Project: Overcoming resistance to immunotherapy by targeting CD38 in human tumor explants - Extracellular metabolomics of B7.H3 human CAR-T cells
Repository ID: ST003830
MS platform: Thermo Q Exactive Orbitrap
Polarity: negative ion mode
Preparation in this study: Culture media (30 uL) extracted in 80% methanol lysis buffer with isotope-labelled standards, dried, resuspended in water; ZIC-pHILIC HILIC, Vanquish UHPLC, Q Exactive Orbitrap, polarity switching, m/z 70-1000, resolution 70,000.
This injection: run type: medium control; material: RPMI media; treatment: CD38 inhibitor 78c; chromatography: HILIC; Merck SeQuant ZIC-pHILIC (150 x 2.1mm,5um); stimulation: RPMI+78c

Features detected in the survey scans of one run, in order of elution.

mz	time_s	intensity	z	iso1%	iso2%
105.019	173	7.2e5	-	-	-
185.045	173	2.6e5	-	-	-
109.029	177	6.9e5	-	-	-
126.002	177	3.8e5	-	-	-
136.040	177	3.7e5	-	-	-
247.045	177	3.2e5	-	-	-
203.083	177	2.5e5	-	-	-
123.056	178	1.8e6	1	8	-
209.056	178	1.1e6	-	-	-
87.008	178	9.8e5	-	-	-
209.045	178	7.2e5	1	12	-
156.066	178	4.4e5	-	-	-
194.049	178	3.3e5	-	-	-
72.009	178	2.7e5	-	-	-
249.087	178	2.7e5	-	-	-
116.035	179	8.6e5	-	-	-
178.042	179	4.1e5	-	-	-
178.044	179	3.6e5	-	-	-
188.092	179	3.4e5	-	-	-
91.055	179	3.4e5	-	-	-
135.064	179	3.0e5	-	-	-
125.035	181	2.5e6	1	6	-
241.082	181	1.0e6	1	11	-
200.032	181	6.3e5	1	10	-
225.051	181	5.4e5	-	-	-
181.061	182	9.6e5	-	-	-
144.045	182	7.9e5	-	-	-
258.007	182	4.3e5	-	-	-
203.001	182	3.4e5	-	-	-
191.046	182	2.8e5	-	-	-
247.028	182	2.7e5	-	-	-
297.024	182	2.6e5	-	-	-
172.025	183	4.0e5	-	-	-
423.122	184	9.6e5	1	26	-
357.060	184	4.1e5	-	-	-
188.035	185	1.0e6	1	14	-
195.041	185	8.4e5	1	10	11
232.924	185	4.5e5	-	-	-
526.185	185	4.2e5	-	-	-
165.019	185	3.6e5	-	-	-
205.035	185	3.4e5	-	-	-
165.078	186	7.8e5	-	-	-
777.182	186	3.9e5	1	48	-
186.040	186	3.8e5	-	-	-
595.138	186	3.0e5	1	56	-
293.106	188	3.9e5	-	-	-
527.013	188	2.7e5	-	-	-
353.066	189	1.5e6	-	-	-
139.051	189	6.1e5	-	-	-
162.056	189	4.9e5	-	-	-
354.074	189	4.0e5	-	-	-
116.959	189	2.8e5	-	-	-
211.057	189	2.7e5	-	-	-
682.210	190	9.2e5	1	38	-
110.024	190	6.1e5	-	-	-
320.125	190	2.9e5	-	-	-
253.046	190	2.6e5	-	-	-
111.008	191	2.0e6	-	-	-
198.040	191	6.7e5	-	-	-
161.045	191	5.9e5	-	-	-
365.081	191	5.0e5	1	19	-
245.092	191	4.6e5	-	-	-
154.014	192	1.8e6	1	8	-
176.038	192	1.0e6	-	-	-
391.004	192	6.1e5	-	-	-
415.023	192	5.8e5	-	-	-
88.264	192	5.7e5	-	-	-
648.999	192	3.8e5	1	39	-
123.902	192	3.5e5	-	-	-
707.107	192	3.2e5	1	34	-
79.957	192	3.0e5	-	-	-
328.151	193	1.4e6	1	17	-
354.028	193	4.3e5	-	-	-
154.051	193	3.1e5	-	-	-
285.025	193	2.5e5	-	-	-
199.024	194	4.4e5	-	-	-
177.018	194	4.3e5	2	28	-
705.160	196	1.7e6	1	39	12
226.017	196	3.6e5	-	-	-
354.070	196	3.4e5	-	-	-
233.045	196	2.7e5	-	-	-
186.113	196	2.5e5	-	-	-
83.014	197	2.1e6	1	4	-
256.045	197	3.2e5	-	-	-
565.122	197	2.5e5	-	-	-
189.067	198	1.1e6	-	-	-
300.108	198	2.7e5	-	-	-
257.030	201	8.5e5	1	14	-
242.012	201	6.6e5	-	-	-
144.066	201	5.6e5	-	-	-
152.986	201	2.5e5	-	-	-
166.998	203	2.1e6	1	8	-
379.142	203	6.2e5	-	-	-
264.087	204	5.0e5	-	-	-
203.001	204	3.2e5	-	-	-
223.024	205	5.7e5	-	-	-
237.051	205	2.7e5	-	-	-
238.071	205	2.6e5	-	-	-
135.030	207	8.8e5	-	-	-
117.019	207	8.3e5	-	-	-
